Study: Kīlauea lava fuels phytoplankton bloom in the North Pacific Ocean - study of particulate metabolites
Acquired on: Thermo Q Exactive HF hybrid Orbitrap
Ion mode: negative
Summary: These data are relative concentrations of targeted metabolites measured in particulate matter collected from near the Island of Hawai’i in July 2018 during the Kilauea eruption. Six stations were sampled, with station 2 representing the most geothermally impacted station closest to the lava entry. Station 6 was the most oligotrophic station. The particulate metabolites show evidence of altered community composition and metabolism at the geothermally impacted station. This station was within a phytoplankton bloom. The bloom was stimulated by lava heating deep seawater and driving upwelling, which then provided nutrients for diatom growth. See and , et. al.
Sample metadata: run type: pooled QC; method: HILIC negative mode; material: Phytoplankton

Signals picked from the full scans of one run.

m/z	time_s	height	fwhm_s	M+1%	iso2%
394.818	542	3.6e5	39	-	-
182.824	543	2.0e6	12	-	-
180.826	543	1.1e6	14	-	-
114.935	545	4.6e5	8	-	-
339.905	549	6.3e5	15	-	-
76.990	549	4.8e5	95	-	-
61.001	549	4.6e5	17	-	-
337.906	550	1.6e6	14	-	-
132.983	551	7.0e5	27	-	-
60.983	551	5.1e5	6	-	-
172.957	553	3.3e5	14	-	-
74.993	555	3.1e6	114	-	-
90.970	555	1.1e6	97	-	-
123.901	555	6.8e5	14	-	-
116.927	555	6.6e5	13	-	-
106.040	555	4.4e5	6	-	-
61.115	555	3.7e5	14	-	-
60.869	555	3.7e5	5	-	-
346.872	556	7.5e5	10	-	-
348.870	556	6.0e5	10	-	-
102.988	556	4.0e5	26	-	-
194.905	556	3.1e5	15	-	-
75.993	558	4.3e5	80	-	-
169.833	562	7.7e5	18	-	-
167.836	562	5.6e5	18	-	-
171.831	562	3.4e5	19	-	-
132.867	567	2.0e6	9	-	-
134.894	567	2.3e6	45	-	-
136.891	568	7.5e5	40	-	-
60.869	568	3.2e5	12	-	-
244.083	569	3.2e5	20	-	-
132.867	570	2.4e6	5	-	-
135.894	570	3.3e5	29	-	-
134.864	571	1.8e6	54	-	-
61.001	571	3.3e5	3	-	-
129.892	572	1.4e6	5	-	-
132.867	575	2.4e6	40	-	-
136.862	576	7.0e5	55	-	-
197.808	580	3.5e5	4	-	-
230.904	581	3.5e5	29	-	-
106.040	582	1.3e6	4	-	-
157.907	582	1.3e6	51	12	28
107.035	582	3.3e5	5	-	-
94.956	584	4.3e5	52	-	-
155.910	588	1.7e6	52	-	-
80.916	588	1.3e6	9	-	-
206.846	588	5.8e5	28	24	-
174.839	588	5.4e5	27	17	60
172.841	588	4.5e5	10	-	-
204.848	588	3.8e5	30	-	-
186.882	589	3.2e5	40	-	-
133.886	591	2.1e6	13	-	-
92.959	591	9.8e5	54	-	-
208.843	591	3.3e5	29	-	-
208.934	591	1.5e6	53	-	-
318.735	591	4.3e5	30	-	-
230.803	591	3.2e5	35	28	-
210.931	592	6.0e5	56	-	-
188.879	592	4.1e5	46	-	-
312.909	593	3.4e5	29	-	-
155.001	594	3.2e5	16	-	-
286.912	595	9.7e5	49	-	-
223.816	595	4.3e5	36	-	-
288.909	595	4.3e5	51	-	-
320.732	597	5.2e5	27	-	-
322.729	597	3.7e5	26	-	-
338.006	599	3.4e5	10	25	88
244.083	600	2.2e6	9	11	-
106.040	600	1.6e6	4	-	-
83.024	600	3.3e5	4	-	-
133.886	603	2.9e6	12	-	-
92.927	605	4.2e5	42	-	-
98.966	609	8.1e5	36	-	-
133.886	613	3.3e6	10	-	-
232.925	613	1.3e6	50	-	-
217.048	614	4.4e5	14	-	-
144.869	616	2.2e6	17	-	-
246.057	616	7.9e5	73	-	-
196.065	616	3.7e5	69	-	-
160.841	617	1.0e6	6	-	-
106.040	617	3.4e5	6	-	-
248.054	617	3.4e5	64	-	-
133.886	619	3.5e6	6	-	-
92.927	620	6.3e5	15	-	-
92.927	626	7.0e5	9	-	-
94.924	626	4.5e5	32	-	-
106.040	628	7.7e5	5	-	-
98.966	629	6.9e5	6	-	-
154.017	632	4.7e5	10	-	-
113.923	632	3.2e5	62	-	-
167.020	633	3.7e6	8	6	-
92.927	634	7.3e5	17	-	-
94.924	635	4.9e5	9	-	-
245.043	637	5.4e5	7	-	-
94.924	639	5.0e5	12	-	-
135.029	640	3.1e5	6	-	-
72.942	642	7.9e5	20	-	-
87.971	644	3.6e5	10	-	-
146.866	645	3.9e6	35	-	-
89.969	646	3.0e5	10	-	-
144.869	647	3.9e6	29	-	-
70.945	647	1.1e6	19	-	-
72.942	647	9.0e5	6	-	-
142.972	647	5.1e5	11	-	-
140.975	647	4.8e5	11	-	-
195.976	647	3.2e5	10	-	-
148.863	648	1.3e6	38	-	-
130.888	649	1.3e8	53	11	42
128.891	649	1.2e8	52	13	-
134.883	649	1.0e7	52	6	7
224.812	649	5.0e6	4	-	-
110.925	649	4.2e6	67	11	77
226.809	649	4.1e6	4	-	-
320.732	649	8.9e5	3	33	65
126.903	649	8.0e5	60	-	-
114.919	649	7.2e5	59	-	-
232.925	649	7.2e5	4	-	-
318.735	649	6.8e5	3	-	-
188.879	649	5.6e5	4	-	-
186.882	649	5.2e5	4	-	-
286.912	649	4.9e5	3	-	-
138.920	649	3.0e5	58	17	79
168.916	650	4.5e5	4	-	-
174.839	650	3.7e5	3	-	-
170.913	650	3.3e5	5	-	-
96.969	651	2.8e6	12	-	-
132.867	651	2.2e6	5	-	-
92.959	651	1.8e6	23	13	41
134.864	651	1.7e6	5	-	-
134.894	651	1.6e6	5	-	-
98.966	651	1.2e6	15	-	-
136.862	651	6.3e5	5	-	-
136.891	651	5.0e5	5	-	-
108.936	651	4.1e5	15	-	-
169.833	651	3.8e5	5	-	-
120.954	651	3.5e5	14	-	-
80.916	652	2.4e6	63	-	-
78.918	652	2.1e6	36	-	-
150.950	652	4.5e5	28	-	-
61.987	653	1.3e6	248	-	-
60.983	657	4.4e5	10	-	-
128.031	659	5.4e5	5	-	-
60.869	659	3.3e5	11	-	-
124.006	660	3.9e6	9	-	-
116.927	660	4.7e5	50	-	-
128.032	661	9.5e5	7	-	-
106.040	661	5.5e5	10	-	-
115.003	664	4.8e5	10	-	-
102.988	666	5.3e5	18	-	-
134.864	671	1.5e6	4	-	-
136.862	671	5.8e5	4	-	-
66.009	671	3.3e5	4	-	-
348.870	673	6.8e5	182	-	-
76.990	674	1.1e6	36	-	-
106.040	679	6.9e5	3	-	-
166.054	683	5.9e5	206	-	-
249.977	683	5.5e5	213	-	-
145.061	683	4.8e5	11	-	-
106.040	687	1.0e6	5	-	-
107.035	687	4.5e5	5	-	-
60.983	688	6.0e5	23	-	-
60.869	688	3.4e5	5	-	-
267.072	689	2.7e6	10	11	3
78.918	692	1.2e6	125	-	-
76.990	692	1.1e6	7	-	-
71.013	692	3.4e5	9	-	-
115.003	693	7.9e5	10	-	-
60.869	693	3.5e5	4	-	-
60.983	695	5.2e5	5	-	-
172.957	695	3.5e5	58	-	-
389.126	696	3.2e5	9	-	-
353.150	697	2.1e6	10	-	-
341.109	697	4.2e5	11	-	-
134.960	697	4.1e5	76	-	-
95.979	697	3.8e5	82	-	-
76.969	698	1.3e6	88	-	-
106.040	699	6.8e5	6	-	-
94.979	700	6.7e6	104	-	-
60.008	701	1.1e6	36	-	-
60.983	701	5.5e5	6	-	-
60.869	701	3.6e5	9	-	-
123.901	707	8.9e5	58	-	-
98.966	709	3.0e5	50	-	-
60.869	709	3.3e5	11	-	-
114.935	709	3.2e5	11	-	-
346.872	710	9.1e5	187	-	-
60.983	711	5.1e5	11	-	-
134.981	712	6.0e5	62	-	-
121.028	715	3.2e5	44	-	-
165.019	716	5.5e5	27	-	-
114.935	717	3.0e5	18	-	-
75.993	719	9.5e5	71	-	-
76.990	720	1.1e6	28	-	-
60.983	724	5.5e5	16	-	-
134.981	725	6.6e5	33	-	-
351.042	726	9.0e5	14	-	-
61.001	731	5.9e5	89	-	-
60.981	731	3.2e5	6	-	-
102.055	734	3.6e5	8	-	-
186.025	735	5.1e5	9	-	-
